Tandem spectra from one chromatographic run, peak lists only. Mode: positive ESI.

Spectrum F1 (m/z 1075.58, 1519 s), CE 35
(929.11 100), (423.31 91), (599.33 68), (581.33 61), (748.83 27), (441.43 25), (405.47 16), (737.08 11), (365.23 5), (617.08 5), (519.43 4), (403.28 3), (501.61 3), (713.46 3), (766.34 3), (555.57 3), (731.24 2), (695.36 2), (762.87 2), (449.02 2), (590.77 2), (484.64 2)

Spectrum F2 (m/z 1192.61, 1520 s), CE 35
(615.46 100), (457.31 61), (813.18 59), (597.43 41), (439.26 27), (421.42 25), (440.41 22), (599.30 22), (1110.26 20), (441.38 19), (379.34 18), (976.20 18), (456.67 17), (685.50 16), (632.64 16), (836.25 14), (600.23 14), (579.34 14), (703.29 13), (1043.45 12), (363.54 12), (945.29 11), (814.10 10), (633.46 10), (617.15 10), (522.40 9), (1097.78 9), (392.72 9), (616.33 9), (409.30 8), (852.98 8), (424.55 8), (573.45 7), (404.78 7), (459.57 7), (1098.80 7)

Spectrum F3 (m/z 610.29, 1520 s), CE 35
(397.30 100), (448.28 100), (577.37 27), (449.30 24), (398.29 23), (195.18 14), (436.19 13), (368.30 10), (365.28 9), (578.36 9), (236.30 7), (366.19 5), (399.42 5), (396.18 4), (450.34 4), (434.37 4), (174.19 4), (591.44 3), (592.36 3), (369.25 3), (437.37 3), (395.24 3), (196.08 3), (224.26 2), (336.26 2), (579.38 2), (192.18 2), (380.29 2), (559.29 2)

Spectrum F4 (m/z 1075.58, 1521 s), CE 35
(929.16 100), (423.32 75), (599.25 58), (581.39 55), (441.38 28), (405.47 22), (748.71 21), (555.24 8), (731.31 6), (767.11 6), (928.55 5), (604.85 4), (617.39 4), (737.16 4), (419.11 3), (766.41 3), (713.65 3), (815.05 3), (966.33 2)

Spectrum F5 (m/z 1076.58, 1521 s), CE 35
(929.16 100), (423.28 73), (599.24 65), (581.29 50), (930.24 28), (441.31 26), (748.90 22), (405.37 14), (600.32 13), (424.37 12), (582.35 12), (617.15 9), (928.46 8), (737.14 8), (766.84 6), (365.31 6), (555.55 5), (731.17 5), (912.82 5), (406.38 3), (605.27 3), (442.38 3), (781.07 2), (323.10 2), (421.53 2), (748.27 2), (895.04 2)

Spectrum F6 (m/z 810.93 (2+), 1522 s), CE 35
(736.67 100), (680.08 57), (737.60 19), (788.20 18), (1164.65 17), (666.11 15), (681.03 11), (1165.60 11), (722.44 10), (1065.58 9), (1221.60 9), (727.67 7), (1222.52 6), (723.10 6), (793.62 6), (1066.54 5), (1166.56 5), (789.02 4), (667.15 4), (994.59 4), (728.49 3), (792.85 3), (1223.67 2), (657.86 2), (308.20 2), (794.72 2), (780.27 2), (456.27 2)

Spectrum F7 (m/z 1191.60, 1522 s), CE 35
(835.36 100), (615.39 64), (421.47 61), (424.53 52), (441.25 51), (597.41 50), (727.34 36), (815.41 35), (422.74 34), (600.19 28), (1101.48 28), (469.34 25), (685.40 25), (581.79 25), (579.59 24), (813.38 23), (457.52 22), (423.56 20), (409.36 19), (1100.52 18), (618.56 18), (993.53 17), (665.27 17), (531.57 17), (440.41 17), (452.31 16), (853.35 16), (379.38 15), (1010.54 12), (458.48 11), (1145.48 11), (799.54 11), (864.54 11), (393.33 10), (760.64 10), (745.44 9)

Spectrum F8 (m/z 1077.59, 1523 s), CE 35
(929.08 100), (930.15 63), (423.34 63), (599.22 54), (581.36 37), (600.29 35), (748.75 30), (441.20 27), (582.49 26), (424.44 22), (405.33 14), (442.24 13), (931.23 9), (766.98 9), (737.15 9), (617.03 9), (913.17 6), (749.93 6), (914.19 4), (604.98 4), (762.73 4), (767.86 4), (601.50 4), (731.22 3), (618.17 3), (900.21 3), (738.25 3), (365.39 3), (555.21 3), (713.24 3), (750.88 3), (406.30 2), (714.34 2), (912.14 2), (780.56 2)

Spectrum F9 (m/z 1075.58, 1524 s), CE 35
(929.14 100), (423.43 74), (599.29 65), (581.34 56), (441.33 30), (749.16 14), (405.36 13), (748.49 11), (555.55 7), (731.36 5), (737.26 5), (913.24 5), (766.67 4), (911.03 4), (1035.91 4), (537.28 3), (617.03 3), (695.39 3), (605.14 3), (713.43 3), (365.36 3), (525.11 2), (1008.05 2), (554.91 2)

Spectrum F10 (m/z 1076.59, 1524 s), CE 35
(929.23 100), (423.34 87), (599.33 78), (581.31 62), (749.01 33), (930.10 30), (441.22 27), (405.35 23), (582.39 20), (928.60 19), (600.49 16), (424.48 11), (766.88 11), (442.28 8), (750.12 7), (731.32 6), (713.43 5), (737.27 5), (748.39 4), (365.25 4), (555.18 4), (406.50 4), (912.66 4), (617.33 3), (552.70 3), (930.71 3), (407.49 3), (767.71 3), (606.38 2), (467.10 2), (590.70 2), (738.02 2), (556.48 2)

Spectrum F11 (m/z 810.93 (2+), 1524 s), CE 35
(736.58 100), (680.09 54), (737.63 24), (681.06 19), (1164.56 18), (666.08 15), (1165.58 15), (788.59 13), (723.07 10), (1065.55 8), (787.86 7), (1221.58 7), (727.90 7), (793.31 5), (994.47 5), (722.42 5), (1066.57 5), (1222.65 4), (794.08 4), (666.94 4), (308.21 3), (1166.65 3), (538.34 2)

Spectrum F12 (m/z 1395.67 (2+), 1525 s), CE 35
(615.31 100), (439.52 90), (1232.88 83), (633.05 70), (1313.85 53), (1682.75 44), (728.68 38), (813.18 38), (453.54 37), (457.46 31), (975.07 29), (421.50 26), (693.70 25), (597.60 24), (579.31 21), (1070.73 20), (1153.40 19), (650.50 17), (393.83 17), (471.17 16), (1122.73 15), (745.22 13), (1413.81 11), (840.78 11), (827.46 9), (488.47 9), (909.39 9), (632.28 9), (1214.68 9), (895.18 8), (758.19 8), (482.28 7), (1490.41 7), (1815.20 6), (1305.17 5), (474.87 5)

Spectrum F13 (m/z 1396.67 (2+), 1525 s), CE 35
(615.27 100), (1313.66 85), (1314.40 55), (597.40 47), (1233.35 37), (439.53 36), (975.15 24), (1232.38 24), (1305.27 23), (633.13 21), (421.00 16), (651.22 15), (616.58 15), (1107.09 14), (894.99 13), (1315.34 13), (458.29 13), (745.02 12), (457.29 12), (740.79 11), (1797.44 9), (598.33 9), (1683.04 8), (877.59 8), (1312.75 8), (634.36 8), (1814.17 8), (895.69 7), (1083.65 7), (813.21 6), (1054.39 6), (1224.70 6), (440.65 6), (475.55 5), (516.67 5), (529.56 5)

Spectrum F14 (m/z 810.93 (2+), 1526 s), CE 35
(736.65 100), (679.84 32), (680.61 32), (737.57 19), (1164.56 16), (788.13 14), (666.13 13), (722.61 12), (1165.59 12), (1065.56 8), (1221.62 8), (793.40 8), (1066.71 5), (1222.70 5), (727.71 4), (1166.71 4), (789.01 4), (994.50 3), (723.65 3), (667.02 3), (671.34 3), (995.60 3), (1223.56 3), (308.31 3), (681.57 2)

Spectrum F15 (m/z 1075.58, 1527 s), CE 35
(929.01 100), (599.15 80), (423.41 72), (581.68 50), (581.05 29), (929.62 22), (405.48 21), (749.23 21), (599.89 18), (441.54 17), (616.83 14), (440.83 11), (748.41 10), (459.38 10), (411.45 10), (713.09 9), (1055.85 8), (365.33 8), (731.35 8), (507.54 7), (890.47 7), (537.50 6), (766.55 5), (584.82 5), (736.90 5), (573.18 4), (591.08 4), (353.44 4), (623.79 4), (1025.74 4), (371.29 3), (475.29 3), (635.59 3), (579.47 3), (395.32 3), (555.07 3)

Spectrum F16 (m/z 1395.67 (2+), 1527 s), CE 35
(615.46 100), (439.36 62), (1311.98 43), (1346.30 42), (529.42 41), (597.65 36), (1646.67 35), (747.43 32), (1286.99 30), (421.49 29), (1081.39 28), (877.26 28), (1207.22 26), (1223.63 26), (1232.45 25), (471.42 24), (456.89 23), (482.91 21), (453.35 21), (1247.05 21), (650.75 20), (611.42 18), (1233.22 18), (1624.43 14), (563.81 14), (1069.50 12), (517.83 12), (579.40 11), (1814.96 9), (1106.37 9), (457.51 6), (1682.58 4)

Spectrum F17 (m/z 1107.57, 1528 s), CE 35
(615.31 100), (945.11 75), (439.42 69), (457.14 44), (597.28 39), (421.32 36), (957.66 29), (423.44 27), (975.20 24), (943.40 21), (1009.06 20), (764.92 20), (1088.17 19), (1050.98 19), (579.21 19), (1078.15 18), (931.28 16), (535.33 16), (571.70 16), (930.41 14), (589.20 14), (585.44 14), (973.69 13), (903.50 12), (965.74 10), (781.14 9), (864.42 9), (608.15 8), (502.01 8), (949.64 8), (747.13 8), (552.81 8), (599.39 8), (1007.41 7), (613.31 7), (974.31 7)

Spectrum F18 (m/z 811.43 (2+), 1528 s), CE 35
(736.39 100), (680.12 87), (737.14 85), (788.31 32), (1164.55 26), (681.11 19), (666.12 18), (722.40 16), (1165.66 16), (1065.55 15), (793.18 12), (1221.58 12), (723.23 11), (1222.66 10), (738.13 7), (794.13 7), (727.73 7), (1066.64 6), (1166.66 6), (994.49 6), (667.19 5), (421.30 4), (308.20 4), (538.34 3), (728.60 3), (995.50 3), (456.20 2), (1223.58 2), (1067.69 2), (439.24 2), (780.45 2), (789.78 2), (724.04 2)

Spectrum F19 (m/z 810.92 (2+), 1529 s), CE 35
(736.63 100), (680.53 40), (679.89 38), (1164.59 22), (737.48 20), (722.73 18), (788.14 17), (666.62 13), (1165.61 13), (665.90 11), (1065.49 10), (1221.62 10), (793.24 9), (1222.54 8), (681.42 6), (738.24 6), (994.49 6), (794.08 6), (727.67 5), (1066.60 4), (723.59 3), (789.03 3), (671.52 3), (1166.64 3), (728.76 3), (456.19 3), (1223.60 3), (308.27 3), (657.39 2), (538.28 2)

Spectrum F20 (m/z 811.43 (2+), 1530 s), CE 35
(736.64 100), (680.55 31), (679.83 31), (737.60 19), (722.65 17), (1164.56 16), (1165.61 10), (793.25 9), (788.67 9), (787.88 9), (666.61 7), (665.88 7), (1221.56 6), (1065.54 6), (728.04 5), (1222.64 5), (994.46 5), (1166.58 5), (794.19 4), (681.50 4), (1066.65 4), (729.13 3), (308.23 3), (738.44 2), (723.45 2), (1223.72 2)

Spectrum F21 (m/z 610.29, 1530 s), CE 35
(397.30 100), (448.29 94), (398.30 25), (577.25 21), (449.28 20), (195.05 16), (365.14 16), (436.21 13), (396.62 12), (368.22 11), (578.28 8), (236.18 7), (366.34 5), (450.31 3), (434.30 3), (395.35 3), (579.34 3), (593.28 3), (174.09 3), (399.35 3), (592.34 3), (369.25 2), (224.20 2), (196.21 2), (404.30 2)

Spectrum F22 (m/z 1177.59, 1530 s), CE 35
(423.28 100), (581.46 70), (1015.38 34), (599.33 22), (1081.54 22), (597.38 19), (405.54 18), (1102.58 17), (640.95 15), (764.99 15), (835.09 12), (1129.67 11), (798.23 11), (560.94 11), (1014.35 10), (441.50 10), (617.16 9), (1131.70 8), (605.43 7), (753.41 7), (1029.23 7), (442.22 7), (641.62 6), (600.04 6), (582.37 5), (500.65 5), (566.13 5), (563.48 5), (812.28 5), (938.03 4), (406.69 4)

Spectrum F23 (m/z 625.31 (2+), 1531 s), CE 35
(607.35 100), (413.24 50), (608.46 38), (829.11 31), (395.28 19), (593.38 14), (830.14 12), (414.17 10), (609.49 6), (381.26 6), (349.38 4), (450.41 3), (396.23 3), (448.52 3), (415.46 3), (195.13 3), (594.38 2), (382.39 2), (397.29 2)

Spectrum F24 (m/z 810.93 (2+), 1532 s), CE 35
(736.65 100), (680.01 57), (1164.60 19), (737.58 19), (680.98 18), (788.15 17), (666.18 17), (722.66 15), (1165.56 13), (1065.51 12), (1221.59 11), (727.74 8), (1222.59 6), (789.07 6), (994.47 5), (1066.59 5), (671.43 4), (792.92 4), (1166.60 3), (308.26 3), (793.65 3), (456.39 2), (667.15 2), (439.26 2), (538.46 2)

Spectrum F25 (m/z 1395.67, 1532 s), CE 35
(615.40 100), (597.35 33), (439.27 30), (877.18 28), (421.25 26), (457.25 21), (403.57 15), (633.43 10), (1039.23 9), (1087.46 8), (975.22 8), (795.37 7), (445.69 7), (1248.97 6), (957.22 5), (747.25 5), (1233.29 4), (636.76 3), (579.64 3), (894.30 3), (651.23 3), (1350.32 3), (632.42 2)

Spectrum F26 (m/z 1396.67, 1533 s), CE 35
(615.33 100), (439.50 55), (457.39 45), (597.39 30), (616.48 23), (633.07 22), (1313.69 20), (421.38 20), (1314.70 19), (1232.82 17), (813.24 12), (598.52 11), (651.73 10), (975.30 10), (633.98 10), (1071.19 10), (651.13 10), (877.05 9), (440.36 9), (482.98 8), (894.51 7), (1231.06 6), (681.05 6), (449.63 5), (930.72 5), (956.68 5), (579.36 5), (1233.81 5), (1022.25 4), (1066.19 4), (746.33 4), (1107.28 4), (747.25 4), (769.04 4), (878.11 4), (473.41 4)

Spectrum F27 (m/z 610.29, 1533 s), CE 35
(397.22 100), (448.24 99), (577.28 27), (398.27 24), (449.27 21), (195.08 13), (436.39 13), (368.19 11), (365.28 10), (236.29 9), (578.32 7), (450.39 4), (395.37 4), (366.29 3), (592.26 3), (434.27 3), (399.40 3), (437.23 3), (174.19 2), (336.27 2), (579.31 2), (224.25 2), (380.31 2), (369.36 2)

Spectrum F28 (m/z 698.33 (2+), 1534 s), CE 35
(285.15 100), (679.41 98), (279.19 58), (534.47 56), (681.43 55), (1395.73 53), (662.24 52), (576.23 52), (559.74 49), (941.83 47), (536.50 46), (561.41 45), (618.06 42), (233.13 41), (891.68 40), (322.20 40), (333.97 39), (908.80 33), (518.70 31), (680.35 31), (895.68 29), (393.36 27), (442.43 25), (543.47 25), (985.76 25), (682.36 22), (263.42 22), (286.18 21), (257.32 20), (1109.15 16), (301.53 16), (433.91 16), (652.44 15), (654.50 10), (1107.45 10), (633.13 10)

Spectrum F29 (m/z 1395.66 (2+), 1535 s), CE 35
(615.29 100), (439.41 89), (457.33 79), (597.39 79), (579.33 67), (1233.10 59), (633.30 35), (421.35 33), (1233.72 30), (1918.48 28), (1814.78 25), (409.40 23), (1367.00 22), (813.23 19), (1106.99 17), (571.02 16), (859.14 15), (650.57 15), (711.80 12), (793.53 12), (577.30 11), (471.24 10), (729.07 10), (1142.36 9), (710.78 9), (1053.35 7), (541.70 7), (1223.25 7), (487.33 7), (795.12 6), (465.16 6), (1315.12 5), (841.63 4)

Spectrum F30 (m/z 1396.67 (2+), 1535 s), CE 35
(615.19 100), (597.25 47), (1232.95 35), (457.18 32), (421.33 31), (579.41 27), (632.67 22), (975.12 20), (439.26 16), (422.39 14), (651.12 14), (1814.79 13), (616.19 12), (1313.35 11), (633.31 11), (1314.44 10), (765.16 8), (458.34 8), (1815.59 7), (598.40 7), (1304.88 6), (1106.92 6), (840.93 6), (894.80 6), (813.23 5), (1251.86 5), (747.26 5), (1683.21 5), (423.50 5), (409.41 5), (475.39 5), (447.08 5), (607.45 5), (404.50 4), (589.31 4), (553.24 4)

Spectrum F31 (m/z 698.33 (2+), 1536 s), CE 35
(285.03 100), (681.59 68), (601.33 60), (639.10 54), (679.27 53), (511.05 51), (680.63 47), (654.08 46), (661.71 44), (621.32 43), (771.39 33), (262.37 33), (762.46 32), (678.38 31), (1107.29 28), (650.91 27), (379.44 24), (357.32 21), (458.96 21), (415.31 20), (499.37 17), (204.04 16), (524.95 15), (974.12 12), (584.47 12), (197.29 12)

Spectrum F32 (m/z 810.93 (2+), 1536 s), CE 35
(680.14 100), (736.36 93), (737.07 92), (666.14 30), (788.14 24), (1165.66 20), (1164.65 20), (723.13 17), (1221.62 16), (1065.49 16), (793.27 15), (681.15 14), (1222.66 12), (789.31 11), (1066.41 9), (738.04 8), (727.70 7), (722.48 7), (667.01 6), (308.24 5), (994.52 5), (794.28 4), (1166.68 4), (421.47 4), (658.07 3), (1136.53 3), (1223.56 3), (780.41 3), (364.32 3), (728.66 3), (439.00 3), (995.53 3), (538.28 3), (1067.61 3), (555.41 2), (721.79 2)

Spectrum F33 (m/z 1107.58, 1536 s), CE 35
(615.33 100), (439.35 68), (421.46 63), (597.20 59), (457.31 41), (944.94 34), (579.40 29), (553.43 23), (632.84 18), (765.14 17), (571.02 17), (711.35 13), (729.23 13), (589.07 13), (423.55 12), (1051.55 11), (419.23 11), (811.27 11), (1072.55 10), (974.99 10), (571.71 10), (1062.74 10), (746.86 8), (409.38 8), (320.80 8), (616.29 7), (610.41 6), (747.46 6), (1088.79 6), (669.47 6), (440.27 6), (633.47 6), (581.34 6), (1046.39 6), (719.21 6), (782.41 6)

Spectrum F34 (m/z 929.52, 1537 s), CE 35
(423.37 100), (581.32 53), (599.30 52), (731.45 36), (573.22 34), (555.30 22), (441.39 21), (405.49 17), (713.49 8), (582.48 8), (424.25 8), (749.15 8), (600.31 7), (695.41 5), (732.44 3), (383.35 3), (365.29 3), (404.87 2), (351.23 2), (748.55 2)

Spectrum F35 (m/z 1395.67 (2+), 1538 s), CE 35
(615.35 100), (439.41 61), (421.50 51), (597.53 47), (1232.80 33), (535.52 32), (579.08 28), (401.52 22), (571.34 22), (812.31 20), (1250.39 19), (729.33 18), (1233.50 17), (637.08 16), (1151.60 16), (632.95 14), (759.52 13), (885.44 11), (1252.59 11), (1814.55 11), (651.05 11), (975.03 10), (589.08 10), (1975.07 9), (895.18 9), (577.03 9), (1556.97 7), (411.16 7), (712.65 7), (1035.62 6), (423.21 5), (1038.94 5), (608.98 5), (894.54 5), (1253.47 4), (1223.42 3)

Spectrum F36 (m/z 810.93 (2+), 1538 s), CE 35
(736.66 100), (680.59 43), (679.88 34), (788.09 21), (1164.63 19), (666.19 19), (722.64 18), (737.56 15), (1165.52 9), (727.73 8), (1221.64 8), (1065.55 8), (793.18 7), (994.48 6), (1066.52 5), (1222.62 5), (1166.57 4), (723.58 4), (788.91 3), (793.84 3), (667.26 3), (308.32 3), (538.35 3), (728.48 2), (995.29 2), (794.56 2), (439.26 2), (681.51 2)

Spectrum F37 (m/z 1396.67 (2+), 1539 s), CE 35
(615.34 100), (633.10 94), (597.25 82), (421.57 73), (439.37 59), (1234.01 58), (1313.89 43), (457.28 34), (420.97 32), (975.26 31), (458.16 25), (1815.04 24), (440.65 22), (616.51 19), (1683.54 17), (1315.03 17), (651.19 17), (468.39 17), (893.95 15), (1305.08 14), (650.49 14), (391.49 14), (598.36 14), (976.23 13), (634.21 12), (1231.98 11), (401.32 11), (1316.64 10), (403.68 10), (1071.08 10), (1250.05 9), (587.61 8), (419.51 8), (1232.79 8), (449.27 7), (422.42 7)

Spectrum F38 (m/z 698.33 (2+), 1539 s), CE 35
(634.51 100), (682.07 76), (1067.14 61), (626.48 55), (679.76 55), (603.42 50), (605.15 47), (983.01 46), (492.97 45), (327.48 42), (648.21 37), (643.11 33), (637.12 33), (536.38 26), (662.95 25), (464.49 25), (280.47 24), (610.23 21), (631.39 19), (295.49 19), (305.03 19), (514.50 18), (406.57 18), (638.80 16), (941.28 16), (583.27 15), (273.36 13)

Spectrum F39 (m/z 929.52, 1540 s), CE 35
(423.35 100), (581.29 70), (599.24 60), (731.23 33), (573.10 31), (555.40 23), (441.34 21), (405.41 16), (748.87 8), (424.46 8), (713.23 7), (695.33 7), (600.12 4), (582.22 4), (617.43 3), (556.49 3), (677.36 3), (309.14 3), (406.61 3), (365.22 3), (269.35 2), (574.10 2), (407.38 2)

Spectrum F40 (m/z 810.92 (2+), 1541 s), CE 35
(736.69 100), (680.11 61), (1164.65 18), (788.15 17), (666.06 16), (722.68 16), (737.68 15), (681.13 13), (1165.64 11), (1065.55 9), (1221.75 7), (1222.66 7), (793.18 6), (789.14 6), (794.11 5), (727.70 5), (667.07 5), (994.51 5), (1066.58 4), (1166.69 3), (308.24 3), (728.61 3), (1067.65 2)

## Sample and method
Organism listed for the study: Glycine max
Acquired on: LTQ-FT (Thermo Fisher Scientific)
This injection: organism: Glycine max; cultivar: Kamogawashichiri; tissue: green seed
Study: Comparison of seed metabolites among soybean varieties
